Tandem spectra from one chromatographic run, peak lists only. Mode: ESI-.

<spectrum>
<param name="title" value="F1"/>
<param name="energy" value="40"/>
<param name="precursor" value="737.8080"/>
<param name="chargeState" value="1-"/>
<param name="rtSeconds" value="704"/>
<mz>78.9583 195.2199 213.7532 213.7787 279.2371 300.9888 406.4562 717.0696</mz>
<i>9.2 6.6 100.0 14.6 14.7 35.0 6.6 7.9</i>
</spectrum>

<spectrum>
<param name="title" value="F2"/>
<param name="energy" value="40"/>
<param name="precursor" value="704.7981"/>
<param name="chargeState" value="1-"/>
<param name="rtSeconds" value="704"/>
<mz>77.9645 109.9340 177.1638 236.1347 300.9682 301.0098 448.2557 467.7347 486.1661 511.2084</mz>
<i>29.0 28.6 32.1 26.2 65.6 100.0 30.4 32.3 31.6 33.4</i>
</spectrum>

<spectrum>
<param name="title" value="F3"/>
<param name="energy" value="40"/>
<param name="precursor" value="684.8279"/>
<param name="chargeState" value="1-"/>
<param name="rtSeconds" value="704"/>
<mz>65.0828 107.1012 300.9717 301.0152 377.2269</mz>
<i>19.9 17.8 100.0 58.4 19.1</i>
</spectrum>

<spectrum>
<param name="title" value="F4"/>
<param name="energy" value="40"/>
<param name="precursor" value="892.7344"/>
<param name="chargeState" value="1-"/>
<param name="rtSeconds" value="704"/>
<mz>300.9654 301.0070 309.1033 433.2247 598.9680 711.0480</mz>
<i>28.9 100.0 22.5 23.1 20.2 38.4</i>
</spectrum>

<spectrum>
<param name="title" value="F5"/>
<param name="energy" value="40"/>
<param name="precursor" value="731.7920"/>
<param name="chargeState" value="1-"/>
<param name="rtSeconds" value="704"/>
<mz>159.0232 300.9985 466.6592 711.3312</mz>
<i>17.7 100.0 17.2 19.1</i>
</spectrum>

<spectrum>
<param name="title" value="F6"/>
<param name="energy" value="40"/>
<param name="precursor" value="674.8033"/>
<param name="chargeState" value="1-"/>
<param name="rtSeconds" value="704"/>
<mz>60.9242 300.9947 331.2343 358.6816</mz>
<i>12.9 100.0 11.7 13.8</i>
</spectrum>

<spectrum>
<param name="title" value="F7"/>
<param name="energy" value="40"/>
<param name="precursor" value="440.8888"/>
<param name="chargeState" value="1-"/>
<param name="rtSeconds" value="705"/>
<mz>118.9651 146.9603 174.9554 214.1839 214.2104 304.9142</mz>
<i>6.2 68.3 100.0 5.1 4.5 83.7</i>
</spectrum>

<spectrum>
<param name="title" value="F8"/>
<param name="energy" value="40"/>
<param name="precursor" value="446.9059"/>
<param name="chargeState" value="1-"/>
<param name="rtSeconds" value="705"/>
<mz>146.9602 174.9554 242.9435 300.9888 310.9327</mz>
<i>50.0 100.0 43.3 14.7 8.8</i>
</spectrum>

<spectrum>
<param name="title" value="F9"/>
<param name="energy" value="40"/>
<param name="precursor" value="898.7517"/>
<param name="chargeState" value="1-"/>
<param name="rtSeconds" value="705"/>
<mz>174.9576 300.9725 301.0158 389.2162 710.6165 716.6878</mz>
<i>25.3 100.0 70.7 30.7 43.7 32.5</i>
</spectrum>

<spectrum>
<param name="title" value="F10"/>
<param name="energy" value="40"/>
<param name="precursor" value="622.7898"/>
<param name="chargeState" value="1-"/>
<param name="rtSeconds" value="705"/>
<mz>135.0065 143.0972 146.9617 164.9278 172.0632 294.8875 300.9755 301.0167 339.3899</mz>
<i>18.3 17.3 20.6 30.1 19.5 22.0 100.0 26.9 18.9</i>
</spectrum>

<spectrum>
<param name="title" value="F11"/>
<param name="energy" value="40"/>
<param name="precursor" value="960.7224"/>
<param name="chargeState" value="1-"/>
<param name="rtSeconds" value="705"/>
<mz>301.0066 347.7547 365.0206 394.9433 462.1316 550.4323 653.7822 711.1976</mz>
<i>100.0 18.4 18.7 17.4 17.8 18.0 21.5 26.9</i>
</spectrum>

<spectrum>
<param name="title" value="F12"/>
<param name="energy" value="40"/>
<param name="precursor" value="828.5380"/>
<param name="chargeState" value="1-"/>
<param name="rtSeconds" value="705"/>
<mz>129.1576 131.9250 153.0474 197.9379 238.9445 268.2118 279.2337 281.2512 300.9738 301.0165 307.8684 519.7078 592.5861 711.9237</mz>
<i>24.5 25.4 25.9 26.6 24.0 23.9 25.1 43.0 100.0 53.8 23.4 27.8 23.8 45.4</i>
</spectrum>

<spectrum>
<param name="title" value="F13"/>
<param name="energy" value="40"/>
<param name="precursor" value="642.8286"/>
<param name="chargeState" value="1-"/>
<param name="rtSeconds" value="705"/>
<mz>50.0183 133.9020 300.9820 589.2200</mz>
<i>25.9 30.9 100.0 32.9</i>
</spectrum>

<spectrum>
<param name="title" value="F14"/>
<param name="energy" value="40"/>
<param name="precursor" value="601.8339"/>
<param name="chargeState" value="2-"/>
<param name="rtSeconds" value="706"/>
<mz>159.0005 300.9880 308.9304 383.1687 686.9337 711.3691</mz>
<i>16.2 100.0 16.2 15.3 17.1 22.4</i>
</spectrum>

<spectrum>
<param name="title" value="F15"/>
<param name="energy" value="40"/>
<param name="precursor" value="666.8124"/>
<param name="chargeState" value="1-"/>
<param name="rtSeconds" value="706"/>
<mz>56.1197 57.0148 59.7662 62.3899 80.8373 92.2555 95.5782 142.5305 143.5851 216.4344 216.4611 216.7988 300.9853</mz>
<i>16.0 15.0 14.4 22.9 18.6 16.7 17.4 16.0 17.8 100.0 65.3 16.5 50.7</i>
</spectrum>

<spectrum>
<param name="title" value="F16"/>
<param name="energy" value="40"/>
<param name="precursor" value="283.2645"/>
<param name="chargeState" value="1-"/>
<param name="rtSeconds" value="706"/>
<mz>54.9969 92.9964 120.9622 124.9546 140.9272 146.9614 152.9504 161.0282 214.9943 216.9920 235.0012 254.9160 262.9962 283.2642</mz>
<i>2.7 2.5 3.9 2.5 2.5 4.1 3.8 2.7 5.4 3.2 3.5 3.5 4.2 100.0</i>
</spectrum>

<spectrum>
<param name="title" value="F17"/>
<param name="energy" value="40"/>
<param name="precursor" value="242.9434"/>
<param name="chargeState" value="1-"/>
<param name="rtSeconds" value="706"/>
<mz>118.9652 146.9603 174.9554</mz>
<i>13.6 68.2 100.0</i>
</spectrum>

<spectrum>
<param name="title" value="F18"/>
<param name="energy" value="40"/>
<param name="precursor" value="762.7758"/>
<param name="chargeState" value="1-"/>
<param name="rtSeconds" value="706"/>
<mz>72.0441 98.0638 104.0838 146.9613 167.1750 174.9577 176.9044 216.8403 216.8665 277.2207 300.9697 301.0067 304.9153 434.8751</mz>
<i>16.0 20.6 17.3 28.0 16.0 49.9 14.7 47.1 100.0 73.2 33.0 37.0 25.3 27.6</i>
</spectrum>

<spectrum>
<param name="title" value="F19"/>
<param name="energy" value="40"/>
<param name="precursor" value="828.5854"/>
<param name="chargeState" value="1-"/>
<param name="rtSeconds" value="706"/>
<mz>112.9855 119.9402 279.2371 281.2523 301.0007 407.4250 584.1481 643.6849 710.3920 710.5089</mz>
<i>15.4 13.4 24.0 29.2 100.0 14.8 11.3 12.9 19.5 17.3</i>
</spectrum>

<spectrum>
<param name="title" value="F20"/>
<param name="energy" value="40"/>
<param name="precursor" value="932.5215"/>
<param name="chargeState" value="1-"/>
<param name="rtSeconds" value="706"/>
<mz>103.1334 146.9612 174.9584 301.0053 647.4364 676.5303 710.2914 775.0450</mz>
<i>15.8 22.0 17.5 100.0 17.9 17.5 48.3 16.4</i>
</spectrum>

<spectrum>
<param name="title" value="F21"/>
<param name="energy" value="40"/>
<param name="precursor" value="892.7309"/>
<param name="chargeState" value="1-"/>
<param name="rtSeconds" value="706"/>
<mz>300.9984 579.2812 593.0231 640.2282 710.1771 743.9709</mz>
<i>100.0 12.7 13.6 12.2 42.9 14.2</i>
</spectrum>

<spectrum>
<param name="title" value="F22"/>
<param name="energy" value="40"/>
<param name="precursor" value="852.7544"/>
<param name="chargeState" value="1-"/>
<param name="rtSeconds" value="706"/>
<mz>82.0021 216.1870 216.2124 300.9785 332.6542 388.4160</mz>
<i>11.6 28.6 100.0 20.2 14.4 14.1</i>
</spectrum>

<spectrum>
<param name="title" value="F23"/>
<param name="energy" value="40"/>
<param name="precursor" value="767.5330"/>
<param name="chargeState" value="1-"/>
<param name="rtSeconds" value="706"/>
<mz>95.0762 113.0243 152.8465 255.2349 279.2365 300.9755 301.0179 709.9324</mz>
<i>27.3 22.2 20.3 43.4 40.3 100.0 45.4 39.6</i>
</spectrum>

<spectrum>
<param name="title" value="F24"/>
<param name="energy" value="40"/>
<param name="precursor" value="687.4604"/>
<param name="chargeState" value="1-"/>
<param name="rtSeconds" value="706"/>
<mz>59.0364 78.9585 152.9966 174.9579 255.2361 271.2302 279.2357 300.9824 301.0347 396.3183 687.4693</mz>
<i>26.2 99.9 94.1 33.3 60.0 48.5 56.6 100.0 31.7 33.0 59.2</i>
</spectrum>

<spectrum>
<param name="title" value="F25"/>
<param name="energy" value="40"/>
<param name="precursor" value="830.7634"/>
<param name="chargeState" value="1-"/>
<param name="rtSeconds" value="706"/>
<mz>174.9573 300.9753 301.0176 426.9908 445.2306 649.4091 772.2117</mz>
<i>40.4 100.0 54.5 32.7 31.3 30.1 29.1</i>
</spectrum>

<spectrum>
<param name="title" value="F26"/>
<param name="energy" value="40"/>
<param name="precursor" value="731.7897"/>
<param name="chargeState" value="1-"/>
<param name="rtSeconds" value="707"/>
<mz>59.0394 159.0814 190.7808 261.0643 300.9612 301.0023 492.0496 568.7750 711.6309</mz>
<i>18.0 20.2 18.5 23.4 32.9 100.0 21.3 22.6 34.7</i>
</spectrum>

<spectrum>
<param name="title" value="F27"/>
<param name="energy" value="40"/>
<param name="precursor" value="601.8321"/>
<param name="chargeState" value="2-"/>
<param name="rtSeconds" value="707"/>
<mz>114.2286 139.5023 145.5438 175.3953 198.5781 214.2543 214.2806 300.9952 667.9793</mz>
<i>14.8 12.2 12.1 16.3 14.9 94.4 100.0 59.0 12.9</i>
</spectrum>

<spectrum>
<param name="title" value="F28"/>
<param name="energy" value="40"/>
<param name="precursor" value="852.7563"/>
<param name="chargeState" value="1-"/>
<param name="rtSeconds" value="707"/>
<mz>66.9942 129.9755 300.9667 301.0189 301.0788</mz>
<i>43.3 55.7 100.0 95.6 43.7</i>
</spectrum>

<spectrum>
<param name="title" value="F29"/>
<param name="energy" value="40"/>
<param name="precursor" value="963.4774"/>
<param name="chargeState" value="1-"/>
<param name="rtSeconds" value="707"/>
<mz>76.0144 158.9968 179.1283 233.7828 300.9900 504.5707 526.3707 551.1537 709.9674</mz>
<i>10.8 14.8 11.5 11.5 100.0 13.3 14.1 12.5 20.5</i>
</spectrum>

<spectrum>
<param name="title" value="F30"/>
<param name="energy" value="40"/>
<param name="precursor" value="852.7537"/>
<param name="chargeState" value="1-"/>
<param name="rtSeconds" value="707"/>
<mz>66.0866 93.9495 124.0300 173.0296 301.0019 626.1851 710.4977</mz>
<i>12.0 12.1 12.3 12.0 100.0 11.6 36.5</i>
</spectrum>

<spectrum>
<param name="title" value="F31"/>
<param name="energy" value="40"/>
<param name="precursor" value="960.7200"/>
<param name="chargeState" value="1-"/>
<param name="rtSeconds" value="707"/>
<mz>184.2176 249.2000 300.9949 473.3344 491.8080 512.0408 710.3539 817.2736</mz>
<i>11.5 11.9 100.0 11.2 11.3 11.1 23.1 11.7</i>
</spectrum>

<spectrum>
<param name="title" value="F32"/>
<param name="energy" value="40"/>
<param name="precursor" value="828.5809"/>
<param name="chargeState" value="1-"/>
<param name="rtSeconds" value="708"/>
<mz>140.9483 159.1733 279.2362 281.2504 300.9627 301.0063 366.2227 468.7124 480.6623 501.7844 710.4771</mz>
<i>22.0 16.2 54.4 43.6 42.0 100.0 20.4 22.6 21.9 20.1 52.4</i>
</spectrum>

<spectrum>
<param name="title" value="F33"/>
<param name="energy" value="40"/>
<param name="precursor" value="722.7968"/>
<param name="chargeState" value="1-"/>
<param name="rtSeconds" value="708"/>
<mz>86.9416 300.9606 301.0019 355.6930 546.5013 710.7619</mz>
<i>18.1 37.5 100.0 18.9 18.3 36.8</i>
</spectrum>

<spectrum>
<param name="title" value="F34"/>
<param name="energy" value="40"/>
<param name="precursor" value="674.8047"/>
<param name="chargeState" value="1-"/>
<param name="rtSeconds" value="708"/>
<mz>133.1367 262.8275 301.0040 473.0251 641.2380</mz>
<i>19.0 19.8 100.0 18.4 18.7</i>
</spectrum>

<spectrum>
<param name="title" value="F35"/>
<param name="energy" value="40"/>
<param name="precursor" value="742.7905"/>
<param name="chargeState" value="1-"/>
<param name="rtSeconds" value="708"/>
<mz>78.9580 152.9970 255.2330 279.2330 300.9910</mz>
<i>12.5 5.0 40.9 100.0 17.1</i>
</spectrum>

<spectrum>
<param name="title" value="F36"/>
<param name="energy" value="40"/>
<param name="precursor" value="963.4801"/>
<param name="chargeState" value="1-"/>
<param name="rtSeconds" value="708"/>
<mz>280.3423 300.9369 300.9913 482.0199 698.8195 737.1018</mz>
<i>24.2 20.8 100.0 21.1 21.4 26.1</i>
</spectrum>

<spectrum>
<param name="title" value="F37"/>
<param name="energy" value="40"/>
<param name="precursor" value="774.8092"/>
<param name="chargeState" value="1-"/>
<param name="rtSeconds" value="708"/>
<mz>61.0287 174.9581 215.9048 300.9932 427.0325</mz>
<i>9.0 9.1 100.0 27.6 9.5</i>
</spectrum>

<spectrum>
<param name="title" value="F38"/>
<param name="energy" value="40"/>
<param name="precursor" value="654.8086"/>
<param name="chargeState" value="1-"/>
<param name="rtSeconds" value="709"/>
<mz>63.9844 146.9613 161.8791 174.9564 214.1434 214.1686 277.9273 298.1151 301.0074 304.9117 361.1070 429.2995</mz>
<i>5.6 9.4 7.0 9.5 14.0 100.0 7.6 6.6 22.6 7.4 8.5 6.8</i>
</spectrum>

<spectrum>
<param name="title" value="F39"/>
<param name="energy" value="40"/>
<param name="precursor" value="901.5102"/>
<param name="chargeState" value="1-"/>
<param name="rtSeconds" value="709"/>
<mz>239.2446 300.9545 301.0146 463.5569 674.9081 773.3542</mz>
<i>32.9 61.5 100.0 30.4 36.8 33.2</i>
</spectrum>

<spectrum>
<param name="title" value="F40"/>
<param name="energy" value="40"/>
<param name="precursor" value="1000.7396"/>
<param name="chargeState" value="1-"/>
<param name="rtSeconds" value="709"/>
<mz>78.9584 96.0597 174.9580 211.2055 213.9427 213.9677 279.2330 300.9752 301.0171 455.3015 745.9333 762.9489 1000.7400</mz>
<i>15.7 4.1 4.4 4.3 7.2 64.9 100.0 16.8 9.1 4.7 4.3 4.9 59.6</i>
</spectrum>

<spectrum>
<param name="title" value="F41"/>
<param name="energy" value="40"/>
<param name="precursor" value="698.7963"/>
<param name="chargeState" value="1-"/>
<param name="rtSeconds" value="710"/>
<mz>130.9512 175.9649 300.9688 301.0050 525.3607 574.4482</mz>
<i>41.1 40.6 49.3 100.0 38.6 35.0</i>
</spectrum>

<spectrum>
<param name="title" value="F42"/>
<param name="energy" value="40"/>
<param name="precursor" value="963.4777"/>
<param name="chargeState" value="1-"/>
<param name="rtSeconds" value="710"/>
<mz>89.0833 205.7862 216.1141 216.1412 220.8741 301.0078 750.5217 899.2716</mz>
<i>17.0 18.3 66.2 100.0 16.7 34.6 17.5 19.4</i>
</spectrum>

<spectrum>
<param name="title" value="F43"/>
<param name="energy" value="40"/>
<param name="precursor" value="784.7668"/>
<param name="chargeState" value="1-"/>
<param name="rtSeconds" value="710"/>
<mz>64.4023 65.2013 70.2324 74.8426 91.1457 139.9545 204.8765 221.6357 221.6570 221.6785 300.9912</mz>
<i>24.3 19.1 21.0 19.5 24.5 21.3 22.2 22.4 51.2 35.8 100.0</i>
</spectrum>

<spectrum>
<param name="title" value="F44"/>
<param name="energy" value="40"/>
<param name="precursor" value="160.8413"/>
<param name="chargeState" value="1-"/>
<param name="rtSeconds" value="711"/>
<mz>104.9859 118.9652 132.9810 146.9604 160.8414</mz>
<i>13.9 30.6 100.0 32.0 80.5</i>
</spectrum>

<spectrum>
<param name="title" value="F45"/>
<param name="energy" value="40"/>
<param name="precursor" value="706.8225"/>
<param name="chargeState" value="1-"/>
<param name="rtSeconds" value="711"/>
<mz>50.0039 94.9025 146.9617 174.9576 213.7763 213.7987 277.0829 287.2096 300.9853 434.6979 434.8797 471.6828 503.5071 696.0950</mz>
<i>5.0 5.4 7.3 13.9 11.4 100.0 5.4 5.2 25.1 5.0 7.4 6.1 6.6 6.3</i>
</spectrum>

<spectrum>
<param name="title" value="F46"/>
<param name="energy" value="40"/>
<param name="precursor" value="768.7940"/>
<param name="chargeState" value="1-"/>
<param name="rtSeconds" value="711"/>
<mz>276.8289 279.2357 281.2532 300.9766 516.2198</mz>
<i>24.3 29.1 58.7 100.0 25.4</i>
</spectrum>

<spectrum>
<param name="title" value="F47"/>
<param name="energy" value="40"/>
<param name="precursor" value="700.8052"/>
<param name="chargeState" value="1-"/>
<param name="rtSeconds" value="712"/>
<mz>72.0453 88.0783 146.9618 174.9578 215.0195 215.0459 301.0017 334.7820 434.8757</mz>
<i>10.2 11.7 21.9 43.0 100.0 49.1 39.3 12.8 17.4</i>
</spectrum>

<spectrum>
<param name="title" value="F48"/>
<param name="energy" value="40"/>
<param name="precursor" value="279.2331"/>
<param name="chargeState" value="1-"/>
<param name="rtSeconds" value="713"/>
<mz>92.9664 104.9588 118.9664 120.9539 120.9620 134.9777 136.9314 146.9603 148.8637 148.9578 164.9265 174.9554 194.9315 222.9245 250.8910 250.9193 279.2331</mz>
<i>3.7 10.5 5.0 11.5 59.8 3.0 37.0 29.0 3.3 71.7 73.8 27.5 6.4 18.7 3.5 29.4 100.0</i>
</spectrum>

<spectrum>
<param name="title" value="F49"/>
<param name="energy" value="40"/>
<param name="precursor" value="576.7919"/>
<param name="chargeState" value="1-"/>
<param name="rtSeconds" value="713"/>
<mz>136.9332 146.9603 164.9261 174.9554 294.8844 300.9843 304.9142 372.9016 424.8490</mz>
<i>4.5 54.1 11.8 100.0 7.6 13.2 91.4 14.0 4.9</i>
</spectrum>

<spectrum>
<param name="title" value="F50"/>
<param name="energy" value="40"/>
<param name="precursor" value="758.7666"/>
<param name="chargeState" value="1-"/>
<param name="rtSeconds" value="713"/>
<mz>80.1019 165.0502 301.0006 493.4534 554.2292 671.5364 710.1244 710.2405</mz>
<i>14.6 13.3 100.0 15.8 16.9 14.7 18.3 19.2</i>
</spectrum>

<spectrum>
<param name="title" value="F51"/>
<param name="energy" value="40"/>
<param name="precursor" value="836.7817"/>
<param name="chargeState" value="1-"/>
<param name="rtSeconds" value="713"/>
<mz>78.9587 111.0445 125.8588 142.1330 180.9116 215.0422 215.0689 229.7836 300.9716 301.0120 334.6569 402.0887 592.5336</mz>
<i>13.0 11.8 13.5 15.8 14.5 100.0 64.2 16.6 30.0 27.4 15.5 17.3 15.1</i>
</spectrum>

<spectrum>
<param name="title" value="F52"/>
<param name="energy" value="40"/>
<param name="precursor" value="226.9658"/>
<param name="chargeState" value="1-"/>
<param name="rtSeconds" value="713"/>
<mz>79.9567 86.9936 92.9953 102.9875 110.9747 114.9875 130.9827 142.9914 158.9778 162.9979 164.9275 178.9941 181.0728 206.9897</mz>
<i>4.7 6.0 5.3 14.1 35.1 11.5 82.7 14.4 100.0 11.0 4.0 6.4 5.0 6.2</i>
</spectrum>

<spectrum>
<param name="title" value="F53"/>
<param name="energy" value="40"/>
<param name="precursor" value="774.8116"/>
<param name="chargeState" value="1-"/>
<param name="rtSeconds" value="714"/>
<mz>181.9154 253.1845 300.9802 478.3690 604.7863 710.9987</mz>
<i>19.1 18.9 100.0 21.0 19.2 39.5</i>
</spectrum>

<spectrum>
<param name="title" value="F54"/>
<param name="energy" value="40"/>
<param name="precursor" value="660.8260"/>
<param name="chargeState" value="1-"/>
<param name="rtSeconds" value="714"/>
<mz>157.0507 159.0277 250.0643 300.9828</mz>
<i>12.9 17.3 14.9 100.0</i>
</spectrum>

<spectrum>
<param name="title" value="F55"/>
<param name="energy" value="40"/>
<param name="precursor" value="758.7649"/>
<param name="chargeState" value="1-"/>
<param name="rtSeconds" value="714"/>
<mz>79.9780 93.8939 99.9676 126.0494 133.0435 255.2354 300.9847 484.7550</mz>
<i>21.2 19.5 17.9 18.4 20.0 28.7 100.0 26.6</i>
</spectrum>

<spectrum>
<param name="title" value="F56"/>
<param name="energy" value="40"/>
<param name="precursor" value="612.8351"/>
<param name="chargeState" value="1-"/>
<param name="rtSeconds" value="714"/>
<mz>237.2210 278.9186 300.9680 301.0098 512.5142</mz>
<i>35.2 31.8 68.8 100.0 28.8</i>
</spectrum>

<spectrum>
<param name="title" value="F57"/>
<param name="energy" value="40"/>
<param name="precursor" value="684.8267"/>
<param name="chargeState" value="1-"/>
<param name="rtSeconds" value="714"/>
<mz>120.1226 293.1966 300.9921 307.7062</mz>
<i>13.1 12.9 100.0 12.9</i>
</spectrum>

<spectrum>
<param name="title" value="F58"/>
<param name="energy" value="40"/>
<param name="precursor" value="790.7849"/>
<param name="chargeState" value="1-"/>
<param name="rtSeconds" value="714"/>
<mz>76.0415 96.0503 109.8712 255.3125 272.7573 300.9868 355.2749 710.3076</mz>
<i>23.5 20.4 19.8 26.6 27.9 100.0 22.5 24.9</i>
</spectrum>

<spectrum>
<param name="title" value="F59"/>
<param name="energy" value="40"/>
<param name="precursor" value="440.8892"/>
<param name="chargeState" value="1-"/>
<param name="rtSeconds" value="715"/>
<mz>118.9652 146.9603 174.9554 214.1950 304.9142</mz>
<i>6.9 62.2 100.0 9.0 94.5</i>
</spectrum>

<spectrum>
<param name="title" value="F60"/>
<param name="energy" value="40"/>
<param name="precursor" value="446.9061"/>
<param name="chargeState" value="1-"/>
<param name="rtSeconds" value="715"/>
<mz>146.9604 164.9269 174.9554 242.9434 300.9976 310.9315</mz>
<i>48.3 6.0 100.0 44.9 7.6 7.9</i>
</spectrum>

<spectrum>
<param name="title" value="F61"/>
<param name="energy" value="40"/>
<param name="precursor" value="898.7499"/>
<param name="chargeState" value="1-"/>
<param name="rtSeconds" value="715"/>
<mz>159.1204 216.1081 300.9816 616.9353 710.7534</mz>
<i>16.0 15.5 100.0 15.9 35.7</i>
</spectrum>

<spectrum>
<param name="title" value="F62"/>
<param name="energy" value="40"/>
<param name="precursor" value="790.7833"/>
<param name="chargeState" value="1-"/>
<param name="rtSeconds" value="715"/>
<mz>250.0425 300.9774 449.0282 567.7610</mz>
<i>25.6 100.0 22.5 25.3</i>
</spectrum>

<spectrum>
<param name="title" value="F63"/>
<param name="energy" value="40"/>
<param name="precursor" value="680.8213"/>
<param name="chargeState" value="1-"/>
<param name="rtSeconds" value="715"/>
<mz>62.4381 64.8785 66.6295 79.7222 93.5032 97.1485 126.6102 156.7405 180.4201 213.8475 253.6441 280.4341 300.9826 311.1013</mz>
<i>9.8 6.9 5.2 6.2 5.2 6.1 5.9 7.3 7.0 100.0 5.9 7.0 28.6 5.6</i>
</spectrum>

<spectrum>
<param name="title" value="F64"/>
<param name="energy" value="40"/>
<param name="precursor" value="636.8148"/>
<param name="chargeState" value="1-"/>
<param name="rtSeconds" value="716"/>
<mz>106.9468 174.9573 300.9869 301.0542 444.2261 449.2920</mz>
<i>26.5 42.8 100.0 33.3 27.1 31.4</i>
</spectrum>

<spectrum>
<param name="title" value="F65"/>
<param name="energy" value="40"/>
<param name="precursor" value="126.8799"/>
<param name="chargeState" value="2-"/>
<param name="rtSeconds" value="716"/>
<mz>62.4435 84.3896 205.3309 213.7695</mz>
<i>9.9 5.2 5.5 100.0</i>
</spectrum>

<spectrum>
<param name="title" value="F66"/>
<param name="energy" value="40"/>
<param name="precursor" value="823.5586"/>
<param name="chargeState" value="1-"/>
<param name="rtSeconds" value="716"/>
<mz>62.4594 68.9745 69.3042 69.8184 213.4132 213.4392 300.9850</mz>
<i>16.0 7.6 6.9 7.8 53.9 100.0 41.0</i>
</spectrum>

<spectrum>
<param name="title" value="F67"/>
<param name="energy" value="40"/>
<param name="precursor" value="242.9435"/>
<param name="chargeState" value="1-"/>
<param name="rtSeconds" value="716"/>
<mz>118.9652 146.9603 174.9554</mz>
<i>14.8 70.7 100.0</i>
</spectrum>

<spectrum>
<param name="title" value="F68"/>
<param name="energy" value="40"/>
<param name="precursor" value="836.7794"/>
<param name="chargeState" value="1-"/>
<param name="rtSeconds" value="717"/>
<mz>82.9916 96.0920 140.9310 215.9673 229.0531 300.9851</mz>
<i>20.2 17.5 19.5 20.5 22.2 100.0</i>
</spectrum>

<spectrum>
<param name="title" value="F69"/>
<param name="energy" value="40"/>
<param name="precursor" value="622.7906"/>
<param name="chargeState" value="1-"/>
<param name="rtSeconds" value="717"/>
<mz>80.9829 300.9679 301.0103 374.1628</mz>
<i>27.3 72.7 100.0 30.1</i>
</spectrum>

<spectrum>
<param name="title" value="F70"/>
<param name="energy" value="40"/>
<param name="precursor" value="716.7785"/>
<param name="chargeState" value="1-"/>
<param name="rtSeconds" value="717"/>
<mz>51.0976 60.3607 62.1236 62.4150 62.4283 93.9243 124.4079 148.3142 159.4568 214.2193 300.9817</mz>
<i>7.5 6.1 5.7 5.4 13.0 5.9 6.8 7.9 7.0 100.0 24.3</i>
</spectrum>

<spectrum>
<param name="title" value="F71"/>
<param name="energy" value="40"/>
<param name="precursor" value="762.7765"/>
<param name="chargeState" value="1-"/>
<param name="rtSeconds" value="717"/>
<mz>96.9297 300.9673 301.0091 580.3199 711.0582</mz>
<i>23.7 51.5 100.0 28.7 35.2</i>
</spectrum>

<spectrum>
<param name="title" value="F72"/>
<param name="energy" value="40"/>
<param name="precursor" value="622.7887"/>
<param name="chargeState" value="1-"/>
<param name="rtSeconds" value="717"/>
<mz>113.1252 146.9613 300.9410 301.0026</mz>
<i>59.2 77.7 64.5 100.0</i>
</spectrum>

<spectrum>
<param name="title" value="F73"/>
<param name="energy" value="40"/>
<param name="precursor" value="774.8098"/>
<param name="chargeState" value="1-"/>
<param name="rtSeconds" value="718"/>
<mz>300.9964 413.0013 427.4542 437.9890 709.5026</mz>
<i>100.0 15.5 14.9 14.2 30.5</i>
</spectrum>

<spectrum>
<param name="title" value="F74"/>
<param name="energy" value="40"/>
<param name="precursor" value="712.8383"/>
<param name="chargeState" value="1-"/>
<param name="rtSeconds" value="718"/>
<mz>98.9799 166.2065 300.9681 301.0112 709.2953</mz>
<i>23.1 22.1 86.6 100.0 53.9</i>
</spectrum>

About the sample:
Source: Triticum aestivum
MS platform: Thermo Q Exactive HF-X Orbitrap
Extract: 80% methanol
Method: negative polarity, C18
Strain: Zhengmai 7698
Material: grain
Run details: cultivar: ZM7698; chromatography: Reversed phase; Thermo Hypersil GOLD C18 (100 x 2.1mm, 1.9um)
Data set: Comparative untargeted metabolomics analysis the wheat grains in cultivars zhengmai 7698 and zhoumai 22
